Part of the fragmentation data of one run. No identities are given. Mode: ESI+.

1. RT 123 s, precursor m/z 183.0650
113.9639 11
123.0442 100
123.0803 5
125.0597 3
137.0960 4
140.0467 25
141.9585 3
155.0701 40
165.0909 5
183.0653 13

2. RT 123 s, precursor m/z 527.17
181.0492 17
185.0421 4
185.0805 2
220.0703 4
221.0780 7
227.0523 1
267.0836 3
267.1562 2
283.1512 4
311.0748 1
317.0826 2
329.0837 22
383.1309 9
425.1407 3
465.1728 29
467.1516 14
509.1631 2
527.1729 100

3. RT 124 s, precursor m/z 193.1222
105.0702 65
107.0858 30
119.0493 13
119.0856 35
133.0647 18
133.1012 42
135.0804 21
142.0776 11
147.0804 20
147.1167 100
149.0232 11
151.1116 11
157.1010 30
161.0597 21
165.1272 11
169.9732 11
175.1116 45
193.1221 37

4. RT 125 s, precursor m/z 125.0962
105.0701 5
107.0495 1
107.0858 38
109.0650 3
125.0961 100

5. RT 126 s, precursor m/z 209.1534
107.0858 35
109.0650 40
109.1014 31
119.0856 24
121.1013 25
123.0806 100
123.1168 27
131.0855 28
133.1011 60
139.1116 41
149.0959 27
149.1322 26
151.1116 73
153.0908 28
173.1323 36
177.0545 25
191.1428 40
209.1534 60

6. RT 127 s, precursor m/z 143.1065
101.0964 38
102.0134 4
107.0858 57
120.0237 28
125.0961 100
143.1066 32

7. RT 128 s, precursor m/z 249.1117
129.0698 6
131.0854 11
141.0699 2
143.0857 3
157.0647 6
159.0803 24
161.0959 9
171.0803 6
173.0592 3
187.0751 23
189.0908 13
199.0757 3
204.0779 9
216.0781 4
219.1009 2
221.1172 5
231.1013 10
249.1115 100

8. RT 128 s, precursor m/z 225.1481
107.0858 26
109.0650 21
119.0856 35
121.1012 33
123.0805 56
125.0961 26
137.0960 23
147.1167 22
149.0959 64
161.0958 21
161.1323 25
165.1271 22
167.1064 25
179.1065 20
179.1425 16
189.1271 30
207.1376 100
225.1448 17

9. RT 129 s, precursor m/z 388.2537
133.0859 100
177.1120 19
209.1171 4
231.0539 16
232.0568 15
248.0289 3
249.0641 7
250.0679 3

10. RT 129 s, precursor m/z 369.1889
125.0595 1
137.0594 1
161.0957 1
209.1166 1
231.0529 1
295.1510 1
351.1418 1
351.1766 15
351.2147 16
369.1864 100

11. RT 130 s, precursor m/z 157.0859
111.0807 100
121.0648 18
129.0911 8
139.0750 16
139.1123 3
157.0849 18

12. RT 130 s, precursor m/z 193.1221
105.0702 73
107.0859 32
119.0857 46
121.0649 16
133.0648 40
133.1011 60
135.0803 35
147.0803 23
147.1167 100
149.0233 25
151.1116 18
157.1010 29
161.0595 57
165.1272 27
175.0756 23
175.1115 56
176.1000 19
193.1218 57

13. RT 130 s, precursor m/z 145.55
104.0090 8
105.0702 3
111.0389 3
116.0305 3
118.0653 32
120.0440 8
121.9663 5
122.0193 100
124.9912 3
125.0364 5
143.0015 23

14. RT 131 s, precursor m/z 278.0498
116.9664 30
157.0125 10
195.0129 6
209.0287 6
211.0442 11
237.0231 21
255.0341 100

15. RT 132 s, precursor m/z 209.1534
107.0858 27
109.0650 38
109.1014 41
121.1013 24
123.0805 100
125.0962 41
131.0854 23
133.1011 52
135.0805 23
149.0959 26
149.1324 22
151.1116 77
153.0909 29
173.1324 30
177.0546 25
191.1065 21
191.1430 25
209.1533 31

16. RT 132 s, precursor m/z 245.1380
105.0338 5
107.0858 18
109.1014 5
111.0809 3
123.0807 5
125.0962 100
135.0804 9
143.1064 5
153.0908 10
163.1115 3
171.1013 18
189.1119 63
221.9934 7
227.1274 25
245.1378 37

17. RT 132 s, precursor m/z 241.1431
107.0858 95
109.0651 46
121.1013 38
123.0805 100
125.0599 32
125.0962 85
127.0754 31
135.0806 39
141.0909 51
145.1013 32
163.1115 77
165.0908 48
181.1218 42
194.9435 60
205.1221 60
217.9594 39
223.1324 82
241.1412 71

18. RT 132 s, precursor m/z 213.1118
107.0858 18
111.0807 24
119.0856 10
121.1013 23
125.0962 13
135.1166 15
137.0960 13
149.0958 16
153.0909 10
157.0858 22
159.1167 10
167.0704 11
167.1066 18
175.0963 23
177.0908 10
177.1271 12
195.1025 15
213.1117 100

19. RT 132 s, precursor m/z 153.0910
105.0339 6
105.0702 3
107.0493 7
107.0858 87
109.0651 24
109.1014 22
111.0443 24
111.0806 49
111.9686 7
117.0698 10
121.0287 23
125.0599 13
125.0962 44
131.0011 5
135.0804 68
135.1168 23
149.0118 6
153.0908 100

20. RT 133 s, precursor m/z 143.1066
101.0964 27
107.0858 46
120.0236 12
125.0961 100
143.1064 20

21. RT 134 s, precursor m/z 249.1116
111.0807 5
129.0697 7
131.0854 11
157.0648 6
157.0856 5
159.0802 26
161.0959 10
171.0801 6
175.0962 6
187.0752 25
189.0908 13
199.0749 5
204.0780 12
213.1115 5
216.0781 4
221.1168 5
231.1016 10
249.1116 100

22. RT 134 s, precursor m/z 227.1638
107.0857 20
109.1014 49
119.0856 12
121.0285 35
121.1012 16
123.0805 100
125.0961 23
127.1117 26
133.1011 35
135.0804 17
141.0908 12
149.1323 17
151.1116 64
165.0544 16
173.1322 23
191.1428 24
209.1177 12
209.1533 41

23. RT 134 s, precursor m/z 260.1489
119.0857 16
123.0805 31
125.0959 7
127.0754 5
137.0958 7
143.1066 19
147.0802 13
155.1062 10
161.0958 5
165.0908 30
179.1066 14
183.1014 100
189.0909 6
207.1013 65
207.1367 10
225.1121 13
225.1472 6
243.1224 23

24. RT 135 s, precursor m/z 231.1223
107.0859 17
111.0806 88
121.0644 8
121.1012 62
125.0959 5
129.0911 20
131.0855 18
139.0754 29
139.1117 10
149.0959 40
157.0858 100
167.1065 36
175.0963 99
177.0899 6
185.1160 9
195.1008 10
213.1116 74
231.1214 66

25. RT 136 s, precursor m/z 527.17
153.0545 4
155.0699 5
181.0492 100
185.0804 14
199.0596 6
233.0788 6
267.1562 3
317.0838 53
325.0906 5
527.1730 60

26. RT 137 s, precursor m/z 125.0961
105.0703 2
107.0858 38
109.0650 3
125.0962 100

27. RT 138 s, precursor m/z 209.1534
105.0702 16
107.0857 20
109.0649 29
109.1014 20
119.0857 15
121.1013 22
123.0805 100
125.0960 22
133.1011 40
149.0960 18
149.1323 22
151.0756 18
151.1116 78
153.0908 25
167.1427 22
173.1323 19
191.1427 20
209.1533 37

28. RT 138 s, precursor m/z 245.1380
107.0858 19
109.1013 5
116.9664 3
121.1014 3
125.0961 100
135.0803 9
143.1067 6
153.0908 7
171.1013 24
189.1119 63
199.0440 5
227.1274 25
245.1378 36

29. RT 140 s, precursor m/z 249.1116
129.0698 7
131.0854 12
143.0856 3
145.0648 3
157.0647 6
159.0803 28
161.0959 10
171.0801 6
173.0597 3
187.0752 24
189.0908 15
199.0750 4
204.0779 12
216.0779 4
219.1013 3
221.1168 6
231.1013 11
249.1117 100

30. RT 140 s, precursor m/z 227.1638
107.0857 18
109.0650 11
109.1014 100
119.0855 12
121.1012 18
123.0805 68
125.0961 45
127.0754 12
127.1117 32
133.1011 26
135.0804 14
149.1324 20
151.1116 76
165.0544 18
173.1323 21
189.1118 13
191.1428 28
209.1534 43

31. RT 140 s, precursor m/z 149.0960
103.0544 3
105.0337 32
105.0702 6
107.0493 15
107.0858 17
116.0623 1
121.0284 16
121.0651 6
121.1012 17
129.0700 3
130.9665 4
131.0492 11
131.0855 36
149.0959 100

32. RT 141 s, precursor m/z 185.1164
101.0601 12
105.0702 8
107.0859 52
109.0651 14
109.1012 9
111.0806 11
121.1012 63
123.1169 7
125.0598 24
125.0961 59
131.0853 14
139.1116 100
149.0960 53
153.0545 53
154.0622 11
167.1065 49
167.1433 7
185.1162 90

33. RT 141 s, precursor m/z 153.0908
105.0701 6
107.0494 9
107.0858 77
109.0650 21
109.1014 17
111.0443 29
111.0806 50
111.9685 5
117.0699 16
121.0286 19
125.0598 17
125.0960 25
135.0437 6
135.0803 88
135.1167 16
153.0908 100

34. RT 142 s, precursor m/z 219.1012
109.1014 4
129.0699 8
131.0855 21
141.0697 12
157.0646 14
158.0723 5
159.0802 32
161.0957 5
169.0644 12
174.0673 29
175.0750 12
186.0670 8
187.0754 6
189.0907 100
191.1065 9
195.9430 5
201.0907 40
219.1012 95

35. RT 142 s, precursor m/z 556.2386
137.0597 5
161.0593 7
163.0751 100
167.0699 41
175.0754 56
179.0695 12
181.0497 28
181.0856 57
189.0911 47
193.0857 90
249.1121 42
271.0945 11
297.1123 7
301.1061 24
303.1219 7
327.1213 7
329.1386 39
347.1486 58

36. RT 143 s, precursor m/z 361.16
133.0646 4
137.0596 6
161.0595 12
161.0959 8
163.0751 100
167.0701 26
181.0495 10
181.0855 10
189.0907 44
193.0857 62
207.1008 4
361.1638 4

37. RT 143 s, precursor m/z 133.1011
103.0546 3
105.0338 8
105.0702 74
131.0855 7
133.1012 100

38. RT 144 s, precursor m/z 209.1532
105.0701 17
107.0857 23
109.0650 22
109.1014 25
121.0649 18
121.1013 21
123.0805 89
133.1011 40
149.0597 21
149.0960 19
149.1323 22
151.1116 100
163.1114 16
173.1325 24
177.0546 24
191.1065 19
191.1429 24
209.1537 36

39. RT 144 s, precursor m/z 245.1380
107.0858 19
109.1014 3
121.1014 5
125.0962 100
135.0804 9
143.1066 5
153.0910 8
163.1116 5
171.1014 23
189.1120 54
199.0449 3
227.1275 27
245.1378 38

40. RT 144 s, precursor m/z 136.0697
108.0890 100
116.0018 31

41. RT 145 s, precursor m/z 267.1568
129.0699 4
131.0855 6
157.0647 4
159.0803 16
161.0959 6
171.0800 4
187.0751 21
189.0907 10
204.0779 8
209.1168 5
219.1012 7
221.1169 4
231.1013 8
249.1118 97
267.1562 100

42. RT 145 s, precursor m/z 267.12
129.0699 4
131.0854 7
157.0645 4
159.0802 17
161.0958 5
171.0803 3
187.0751 22
189.0907 9
204.0777 7
209.1166 4
219.1011 7
221.1168 4
231.1011 8
249.1116 100

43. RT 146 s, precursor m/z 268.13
132.0889 6
159.0803 4
160.0836 13
162.0993 4
172.0836 3
187.0752 3
188.0784 18
190.0942 8
199.0440 3
205.0813 6
210.1203 3
220.1048 7
222.1202 4
232.1047 8
245.0692 3
250.1151 100

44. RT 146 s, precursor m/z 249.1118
129.0699 7
131.0854 11
143.0852 4
145.0647 3
157.0645 6
159.0802 29
161.0959 9
171.0801 6
173.0596 3
187.0751 27
189.0907 13
199.0746 5
204.0778 13
216.0777 5
219.1012 3
221.1172 5
231.1011 12
249.1116 100

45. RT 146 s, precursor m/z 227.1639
107.0858 15
109.1014 100
119.0856 8
121.1013 20
123.0805 44
125.0961 42
127.0755 10
127.1117 32
133.1011 24
135.0804 8
149.1323 23
151.1116 72
153.0908 10
167.1429 12
169.1219 11
173.1323 20
191.1429 23
209.1535 40

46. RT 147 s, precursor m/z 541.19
151.0388 50
163.0753 4
167.0703 6
169.0486 5
181.0492 16
185.0419 3
193.0853 6
219.1008 5
220.1050 3
234.0853 3
235.0942 5
267.0841 4
329.0837 19
397.1464 6
479.1877 19
481.1662 9
523.2718 100
541.1884 71

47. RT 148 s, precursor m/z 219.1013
129.0698 7
131.0855 17
141.0698 10
157.0646 12
158.0724 4
159.0803 26
169.0645 9
170.0721 4
174.0673 34
175.0752 10
186.0672 9
189.0908 100
191.1066 8
201.0907 39
219.1012 93

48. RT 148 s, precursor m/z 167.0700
105.0338 100
107.0858 10
109.0650 4
121.1012 10
123.0442 4
125.0962 3
149.0597 4
149.0960 6
167.0701 16

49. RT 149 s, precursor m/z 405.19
107.0494 4
131.0492 6
133.0646 3
151.0750 4
161.0595 11
163.0751 19
167.0701 100
181.0856 6
187.0749 3
193.0857 23
219.1013 3
405.1900 7

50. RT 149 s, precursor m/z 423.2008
107.0494 4
131.0491 6
133.0648 3
151.0751 4
161.0595 8
163.0751 16
167.0701 100
181.0855 6
187.0751 3
193.0857 21
219.1015 3
233.1165 3
405.1891 3
423.1964 26

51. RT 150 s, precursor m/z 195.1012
107.0495 54
107.0857 36
109.0650 30
119.0858 16
121.1014 33
125.0598 18
131.0855 29
135.0804 69
135.1166 26
137.0960 29
149.0960 57
159.1167 18
163.0752 44
167.0701 35
177.0910 30
177.1270 24
177.1637 16
195.1014 100

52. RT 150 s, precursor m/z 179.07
105.0338 8
105.0702 15
119.0493 28
119.0856 7
121.0651 3
123.0445 3
133.0648 18
133.1011 14
137.0595 4
137.0958 4
146.0361 3
147.0439 100
151.0755 4
151.1116 5
161.0595 64
161.0956 6
179.0702 73

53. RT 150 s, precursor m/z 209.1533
105.0702 12
107.0858 19
109.0649 13
109.1014 33
121.1011 18
123.0805 87
131.0855 10
133.1011 33
135.0805 13
149.0597 12
149.1324 25
151.1116 100
153.0908 12
167.1428 15
173.1323 22
177.0545 12
191.1430 24
209.1534 45

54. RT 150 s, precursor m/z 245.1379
107.0858 19
109.1015 5
121.1015 4
125.0961 100
135.0804 10
139.1115 3
143.1065 6
153.0909 7
163.1114 4
171.1013 28
189.1119 57
227.0586 5
227.1274 27
245.1378 40

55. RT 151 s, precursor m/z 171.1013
101.0965 6
105.0700 3
107.0858 62
111.0807 7
125.0961 100
135.0805 11
153.0909 5

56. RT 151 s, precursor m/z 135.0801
105.0703 9
107.0495 8
107.0857 59
109.0650 4
115.0542 4
117.0701 16
131.0012 3
135.0804 100

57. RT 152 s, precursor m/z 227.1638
107.0858 8
109.1014 100
121.1012 9
123.0805 31
123.1168 5
125.0961 14
127.0755 5
127.1117 30
133.1011 13
135.0804 5
137.0961 4
149.1323 15
151.1116 45
167.1429 8
169.1220 8
173.1322 12
191.1427 16
209.1533 27

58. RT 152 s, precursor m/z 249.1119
128.0619 3
129.0699 6
131.0855 12
143.0853 4
145.0643 3
157.0646 6
159.0802 27
161.0960 10
171.0801 6
173.0596 3
187.0752 25
189.0908 15
199.0748 4
204.0780 12
216.0783 4
221.1169 4
231.1011 12
249.1117 100

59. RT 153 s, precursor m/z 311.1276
107.0858 6
123.0805 8
125.0598 5
125.0961 14
127.1117 5
149.0959 5
189.1272 6
199.0751 7
209.1170 7
211.0750 26
219.0804 7
225.0908 13
237.0906 100
241.0856 7
249.0910 9
251.1059 5
265.1217 5
275.1055 12

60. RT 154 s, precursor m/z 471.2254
181.0489 5
191.0803 4
229.0743 16
243.0880 4
245.0691 12
247.0851 8
263.0801 8
265.1084 5
283.1211 80
301.1315 65
435.2003 4
453.2151 100
471.2217 76

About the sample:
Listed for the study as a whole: Homo sapiens, Felis catus
Mass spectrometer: qExactive
Preparation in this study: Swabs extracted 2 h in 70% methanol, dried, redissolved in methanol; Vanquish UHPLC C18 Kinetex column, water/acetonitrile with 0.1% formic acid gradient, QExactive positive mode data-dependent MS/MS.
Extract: 70% methanol swab extract
Method: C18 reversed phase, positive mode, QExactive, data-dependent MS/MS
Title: Fermentation Festival Samples GNPS
